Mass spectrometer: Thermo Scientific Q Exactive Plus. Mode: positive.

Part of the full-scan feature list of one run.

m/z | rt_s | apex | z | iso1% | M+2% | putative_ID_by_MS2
82.0140 | 39 | 6.3e7 | 1 | 3 | 21 |
129.0197 | 39 | 8.5e6 | 1 | 13 | 6 |
86.0965 | 40 | 2.4e8 | 1 | 0 | - |
110.0086 | 40 | 1.5e8 | 1 | 12 | 14 |
151.0352 | 40 | 1.2e8 | 1 | 4 | 15 |
128.0191 | 40 | 1.2e8 | 1 | 12 | 13 |
82.5373 | 40 | 7.3e7 | 1 | 1 | - |
241.9994 | 40 | 4.2e7 | 1 | 25 | 29 |
94.0450 | 40 | 3.6e7 | 1 | 1 | - |
89.1073 | 40 | 2.8e7 | 1 | 5 | - |
100.0242 | 40 | 2.5e7 | 1 | 3 | 16 |
91.5423 | 40 | 2.4e7 | 1 | 1 | - |
265.0154 | 40 | 2.3e7 | 1 | 24 | 23 |
251.1600 | 40 | 2.2e7 | 1 | 10 | 2 | C10H23N2O5+
83.5360 | 40 | 2.0e7 | - | - | - |
223.9889 | 40 | 1.8e7 | 1 | 24 | 29 |
221.1495 | 40 | 1.7e7 | 1 | 10 | - | C9H21N2O4+
125.9862 | 40 | 1.7e7 | - | - | - |
84.9598 | 40 | 1.7e7 | - | - | - |
87.0998 | 40 | 1.4e7 | - | - | - |
83.0376 | 40 | 1.3e7 | - | - | - |
152.0360 | 40 | 1.3e7 | 1 | 10 | 8 |
83.0148 | 40 | 1.1e7 | - | - | - |
90.5258 | 40 | 1.1e7 | - | - | - |
169.0457 | 40 | 9.8e6 | - | - | - |
146.0297 | 40 | 8.6e6 | 1 | 13 | 13 |
265.1757 | 40 | 8.4e6 | 1 | 14 | - | C11H25N2O5+
86.9927 | 40 | 7.6e6 | 1 | 10 | 20 |
218.9836 | 40 | 7.1e6 | 1 | 21 | 27 |
200.9728 | 40 | 5.6e6 | 1 | 22 | 25 |
83.0389 | 40 | 5.6e6 | - | - | - |
124.0862 | 40 | 5.2e6 | - | - | - |
95.0438 | 40 | 5.0e6 | - | - | - |
103.1229 | 40 | 6.5e7 | 1 | 6 | - |
112.0868 | 40 | 2.4e7 | 1 | 5 | - |
235.1652 | 40 | 1.1e7 | 1 | 7 | - | C10H23N2O4+
95.0603 | 40 | 1.1e7 | 1 | 3 | - |
109.0809 | 40 | 6.1e6 | - | - | - |
94.5453 | 40 | 4.6e6 | - | - | - |
146.1652 | 41 | 9.7e6 | 1 | 8 | - |
100.0756 | 41 | 5.5e6 | - | - | - |
171.1492 | 41 | 5.2e6 | 1 | 8 | - |
147.1127 | 42 | 3.8e8 | 1 | 7 | - |
130.0862 | 42 | 1.8e8 | 1 | 6 | - |
188.1756 | 42 | 8.8e7 | 1 | 9 | - | N1-Acetylspermidine, C9H21N3O [M+H]+
146.0812 | 42 | 3.1e7 | - | - | - | C6H12NO3+
129.1022 | 42 | 7.8e6 | - | - | - |
114.0731 | 42 | 5.4e6 | - | - | - |
215.0878 | 42 | 5.3e6 | - | - | - |
309.1654 | 42 | 1.2e8 | 1 | 13 | 2 | fructosyl-lysine, C12H24N2O7 [M+H]+
84.0809 | 42 | 8.9e7 | 1 | 6 | 1 |
156.0768 | 42 | 6.7e7 | 1 | 7 | - | histidine, C6H9N3O2 [M+H]+
133.0971 | 42 | 3.8e7 | 1 | 5 | - |
116.0705 | 42 | 2.5e7 | 1 | 6 | - |
110.0713 | 42 | 1.3e7 | 1 | 5 | 7 |
123.0784 | 42 | 9.9e6 | - | - | - |
115.0865 | 42 | 7.3e6 | - | - | - |
137.0759 | 42 | 5.2e6 | - | - | - |
189.1597 | 43 | 2.1e7 | 1 | 9 | - | Nepsilon,nepsilon,nepsilon-trimethyllysine, C9H20N2O2 [M+H]+
175.1190 | 43 | 1.2e7 | 1 | 7 | - | Arginine, C6H14N4O2 [M+H]+
185.0687 | 43 | 6.4e6 | - | - | - |
122.9245 | 44 | 6.3e7 | - | - | - |
124.9227 | 44 | 9.4e6 | - | - | - |
84.9114 | 44 | 7.9e6 | - | - | - |
246.1812 | 45 | 3.2e7 | 1 | 12 | - |
287.2441 | 45 | 2.9e7 | 1 | 14 | - |
265.1118 | 45 | 1.2e7 | 1 | 11 | - | C12H17N4OS+
151.6256 | 45 | 5.5e6 | - | - | - |
202.1913 | 45 | 5.3e6 | - | - | - |
144.1258 | 45 | 4.4e6 | - | - | - |
106.0498 | 45 | 7.0e7 | 1 | 3 | - |
174.8959 | 45 | 1.0e7 | - | - | - |
185.0323 | 45 | 8.2e6 | - | - | - |
84.0442 | 45 | 6.3e6 | - | - | - | C4H6NO+
104.1069 | 46 | 2.8e8 | 1 | 6 | - |
90.0549 | 46 | 2.6e8 | 1 | 3 | - |
147.0765 | 46 | 6.9e7 | 1 | 5 | - | Glutamine, C5H10N2O3 [M+H]+
214.0588 | 46 | 2.9e7 | - | - | - |
134.0447 | 46 | 2.9e7 | 1 | 4 | - | C4H7NO4 [M+H]+
98.9842 | 46 | 2.0e7 | - | - | - |
224.1129 | 46 | 9.0e6 | 1 | 8 | - |
163.9778 | 46 | 7.4e6 | - | - | - |
88.0394 | 46 | 5.7e6 | - | - | - |
132.1131 | 46 | 5.7e6 | - | - | - |
244.1657 | 46 | 5.6e6 | 1 | 14 | - |
225.1233 | 46 | 4.7e6 | - | - | - |
148.0604 | 47 | 6.8e8 | 1 | 5 | 1 |
176.1029 | 47 | 2.9e8 | 1 | 6 | 1 | Citrulline, C6H13N3O3 [M+H]+
112.0505 | 47 | 2.1e8 | 1 | 4 | 1 |
130.0499 | 47 | 1.8e8 | 1 | 5 | 1 |
120.0655 | 47 | 1.8e8 | 1 | 4 | - |
159.0765 | 47 | 1.6e8 | 1 | 6 | - |
104.0706 | 47 | 1.3e8 | 1 | 4 | - |
162.1125 | 47 | 1.0e8 | 1 | 7 | - | C7H16NO3+
219.0267 | 47 | 8.4e7 | 1 | 7 | 7 |
102.0550 | 47 | 4.9e7 | - | - | - |
203.1503 | 47 | 4.7e7 | 1 | 9 | - |
175.1079 | 47 | 2.4e7 | 1 | 10 | 73 |
87.0442 | 47 | 2.3e7 | 1 | 5 | - |
223.0939 | 47 | 2.3e7 | - | - | - |
86.0602 | 47 | 1.9e7 | - | - | - |
126.0220 | 47 | 1.7e7 | - | - | - |
113.0709 | 47 | 1.4e7 | - | - | - |
166.0534 | 47 | 1.3e7 | - | - | - |
132.0656 | 47 | 1.3e7 | - | - | - |
115.0866 | 47 | 1.1e7 | - | - | - |
247.1402 | 47 | 8.7e6 | - | - | - |
253.1295 | 47 | 6.7e6 | - | - | - |
270.1184 | 47 | 6.3e6 | - | - | - |
134.0811 | 47 | 5.6e6 | - | - | - |
143.0815 | 47 | 5.4e6 | - | - | - |
266.1235 | 47 | 5.3e6 | 1 | 8 | - |
272.1717 | 47 | 4.9e6 | 1 | 15 | - |
118.0862 | 47 | 2.7e7 | - | - | - |
203.0526 | 47 | 2.6e7 | - | - | - |
229.1297 | 47 | 1.9e7 | 1 | 9 | - | C9H17N4O3+
198.0972 | 47 | 1.3e7 | 1 | 6 | - |
112.9998 | 47 | 7.9e6 | - | - | - |
221.0423 | 47 | 6.7e6 | - | - | - |
114.0662 | 47 | 6.7e6 | - | - | - |
85.0286 | 47 | 4.8e6 | - | - | - |
132.0767 | 48 | 8.4e7 | - | - | - |
147.1209 | 48 | 7.4e7 | - | - | - |
171.0764 | 48 | 1.4e7 | - | - | - |
175.0715 | 48 | 9.6e6 | - | - | - |
348.0690 | 48 | 7.5e6 | - | - | - |
146.1236 | 48 | 6.4e6 | - | - | - |
190.1186 | 48 | 5.7e6 | - | - | - |
116.0705 | 49 | 6.8e8 | 1 | 5 | - |
260.0531 | 49 | 4.2e7 | 1 | 8 | - |
189.1233 | 49 | 3.3e7 | 1 | 8 | - |
310.1131 | 49 | 1.5e7 | 1 | 13 | - |
161.0921 | 49 | 1.2e7 | - | - | - |
337.1603 | 49 | 9.3e6 | - | - | - |
244.0792 | 49 | 5.2e6 | - | - | - |
131.1178 | 49 | 7.9e8 | 1 | 6 | - | C6H14N2O [M+H]+
114.0913 | 49 | 2.4e8 | 1 | 6 | - |
204.0867 | 49 | 1.3e8 | 1 | 8 | 1 | C8H14NO5+
222.0972 | 49 | 7.9e7 | 1 | 8 | - |
186.0760 | 49 | 4.3e7 | 1 | 7 | - | C8H12NO4+
138.0549 | 49 | 4.0e7 | 1 | 7 | - |
369.1502 | 49 | 2.8e7 | 1 | 17 | - |
339.1761 | 49 | 1.2e7 | - | - | - |
144.0656 | 49 | 1.1e7 | 1 | 5 | - |
293.1706 | 49 | 7.2e6 | - | - | - |
168.0655 | 49 | 6.4e6 | - | - | - |
126.0549 | 49 | 5.2e6 | - | - | - |
190.1437 | 49 | 5.2e6 | - | - | - |
176.0921 | 49 | 4.9e6 | - | - | - |
141.0658 | 50 | 1.5e8 | 1 | 6 | - |
101.0597 | 50 | 3.3e7 | - | - | - |
100.0757 | 50 | 2.1e7 | 1 | 6 | - |
154.0975 | 50 | 1.5e7 | - | - | - |
155.0816 | 50 | 7.8e6 | - | - | - |
160.0969 | 50 | 6.4e6 | - | - | - |
263.1602 | 50 | 6.2e6 | - | - | - |
95.0604 | 50 | 6.1e6 | - | - | - |
144.1021 | 50 | 5.2e6 | - | - | - |
162.0762 | 50 | 4.9e6 | - | - | - |
194.0482 | 50 | 4.6e6 | - | - | - |
118.0862 | 51 | 5.7e8 | 1 | 5 | - |
159.1493 | 51 | 3.8e8 | 1 | 9 | - | C3:0 Cadaverine, C8H18N2O [M+H]+
182.0812 | 51 | 2.0e8 | 1 | 9 | - | C9H12NO3+
137.0458 | 51 | 1.5e8 | 1 | 5 | - |
150.0584 | 51 | 1.5e8 | 1 | 6 | 4 | Methionine, C5H11NO2S [M+H]+
146.1369 | 51 | 1.0e8 | - | - | - |
130.0863 | 51 | 9.6e7 | 1 | 6 | - |
229.1548 | 51 | 8.0e7 | 1 | 11 | - |
86.0966 | 51 | 7.9e7 | - | - | - | C5H12N+
153.0408 | 51 | 6.7e7 | 1 | 4 | - |
289.0601 | 51 | 4.3e7 | 1 | 9 | 4 | C9H13N4O5S+
133.0318 | 51 | 3.8e7 | 1 | 4 | 5 |
165.0547 | 51 | 3.5e7 | 1 | 9 | 2 |
187.1077 | 51 | 3.3e7 | - | - | - |
136.0757 | 51 | 3.2e7 | 1 | 7 | - | C8H10NO+
113.0345 | 51 | 2.7e7 | - | - | - |
287.0444 | 51 | 2.7e7 | 1 | 8 | - |
217.1185 | 51 | 2.6e7 | - | - | - | C9H17N2O4+
174.0762 | 51 | 1.9e7 | - | - | - | C7H12NO4+
173.0921 | 51 | 1.7e7 | - | - | - |
203.1391 | 51 | 1.7e7 | - | - | - |
203.1026 | 51 | 1.6e7 | - | - | - |
231.0977 | 51 | 1.4e7 | 1 | 10 | - |
142.1228 | 51 | 1.3e7 | - | - | - |
84.0810 | 51 | 1.3e7 | - | - | - | C5H10N+
241.1547 | 51 | 1.3e7 | 1 | 12 | - |
123.0441 | 51 | 1.2e7 | - | - | - |
227.1027 | 51 | 1.1e7 | 1 | 11 | - |
215.1391 | 51 | 9.8e6 | - | - | - | Valylproline, C10H18N2O3 [M+H]+
245.1133 | 51 | 8.6e6 | - | - | - |
192.0325 | 51 | 8.4e6 | - | - | - |
104.0528 | 51 | 8.3e6 | - | - | - |
119.0491 | 51 | 6.7e6 | - | - | - |
294.1183 | 51 | 6.6e6 | - | - | - |
244.2021 | 51 | 6.4e6 | - | - | - |
390.0537 | 51 | 5.8e6 | - | - | - |
147.0440 | 51 | 4.9e6 | - | - | - |
168.1132 | 51 | 4.7e6 | - | - | - |
219.1341 | 51 | 4.6e6 | - | - | - |
128.0706 | 51 | 4.6e6 | - | - | - |
